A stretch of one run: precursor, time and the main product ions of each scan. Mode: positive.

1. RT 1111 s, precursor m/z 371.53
++++ (> 50 %): 258.92 268.28 339.15 371.23
+++ (15–50 %): 129.05 147.08 149.04 166.67 312.71 348.88 354.37 355.13 359.88 362.75
++ (4–15 %): 137.02 174.77 177.14 179.11 180.86 184.97 196.00 200.96 202.90 213.95 228.13 233.23 240.77 257.32 299.52 310.45 315.24 329.27 335.48 340.87 353.27 357.14

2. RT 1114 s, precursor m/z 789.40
++++ (> 50 %): 659.30
+++ (15–50 %): 533.17 660.28
++ (4–15 %): 627.32
+ (≤ 4 %): 534.32

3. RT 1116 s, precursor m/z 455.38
++++ (> 50 %): 420.10 437.07
+++ (15–50 %): 419.31 438.15
++ (4–15 %): 146.97 291.25 326.12 410.19
+ (≤ 4 %): 129.91 321.17 408.91

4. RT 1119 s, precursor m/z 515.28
++++ (> 50 %): 202.99 259.16 392.12 492.78 496.40 497.20 503.86
+++ (15–50 %): 185.04 188.08 204.92 214.91 242.33 265.05 339.21 340.19 376.26 379.61 381.46 390.04 392.88 414.62 428.18 451.32 478.98 486.54 487.38 488.23 493.58 498.22 508.59
++ (4–15 %): 199.04 353.26 429.53 468.98 479.78 505.77

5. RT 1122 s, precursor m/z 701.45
++++ (> 50 %): 674.16 683.18
+++ (15–50 %): 665.19
++ (4–15 %): 497.26 682.20
+ (≤ 4 %): 498.36 643.34 657.37 666.40 675.00 683.94

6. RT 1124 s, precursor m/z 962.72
++++ (> 50 %): 862.42 944.16
+++ (15–50 %): 479.69 511.64 586.99 648.20 659.64 703.40 707.74 709.73 735.41 736.31 782.37 784.40 801.65 802.67 808.26 819.41 833.39 841.53 842.70 861.33 863.31 872.19 876.18 880.95 898.23 917.98 918.89 926.63 930.41 942.10 945.02 945.95
++ (4–15 %): 705.41 812.67

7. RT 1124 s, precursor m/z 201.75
++++ (> 50 %): 158.98
+++ (15–50 %): 160.11 183.89
++ (4–15 %): 71.97 104.88 106.50 118.82 131.03 141.10 141.94 144.93 145.99 154.00 156.01 156.97 171.00 172.90 174.09 201.92
+ (≤ 4 %): 80.91 127.93 129.75 142.81 166.17

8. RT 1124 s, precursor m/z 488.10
++++ (> 50 %): 479.10
+++ (15–50 %): 470.34
++ (4–15 %): 275.95 338.15 394.92 469.23 472.69
+ (≤ 4 %): 252.16 444.60 459.60 474.32

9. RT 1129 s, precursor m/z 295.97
++++ (> 50 %): 278.13
+++ (15–50 %): 224.03
++ (4–15 %): 107.01 166.10 169.79 180.04 190.23 222.29 250.25 292.59
+ (≤ 4 %): 141.24 156.15 166.90 211.99

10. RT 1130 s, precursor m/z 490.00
++++ (> 50 %): 471.26
+++ (15–50 %): 225.38 313.43 319.18 409.21 421.36 431.32 443.28 446.09 459.10 461.20 467.44 472.17 480.46
++ (4–15 %): 165.22 172.84 187.01 194.07 203.11 211.30 227.11 236.05 287.16 324.17 328.17 360.19 382.07 392.08 398.11 404.66 414.74 420.05 433.76 447.45 457.02 473.12

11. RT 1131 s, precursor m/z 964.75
++++ (> 50 %): 928.47 946.20
+++ (15–50 %): 393.61 606.06 657.49 659.55 671.53 709.28 790.41 802.26 837.50 864.40 868.66 884.53 896.39 905.30 907.19 920.44 921.47 947.32
++ (4–15 %): 542.87 552.07 586.35 677.26 688.55 706.34 707.22 729.37 730.19 800.96 801.58 803.26 883.83 904.58 930.42 932.14

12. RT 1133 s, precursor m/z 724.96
++++ (> 50 %): 497.35 706.21 707.10
+++ (15–50 %): 386.30 468.14 469.19 601.50 665.60 679.06 680.47 689.18 692.83
++ (4–15 %): 313.12 389.39 411.33 421.17 422.39 438.38 465.13 489.32 491.40 525.12 527.31 560.29 563.28 595.85 603.34 615.15 646.64 650.23 654.89 667.20 668.99 687.36 697.09 700.11

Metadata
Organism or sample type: Hyalidium penicilliforme
Acquired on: LTQ Advantage Max spectrometer
Method: LTQ Advantage Max
Title: Cyanobacteria, Hyalidium penicilliforme
Accession: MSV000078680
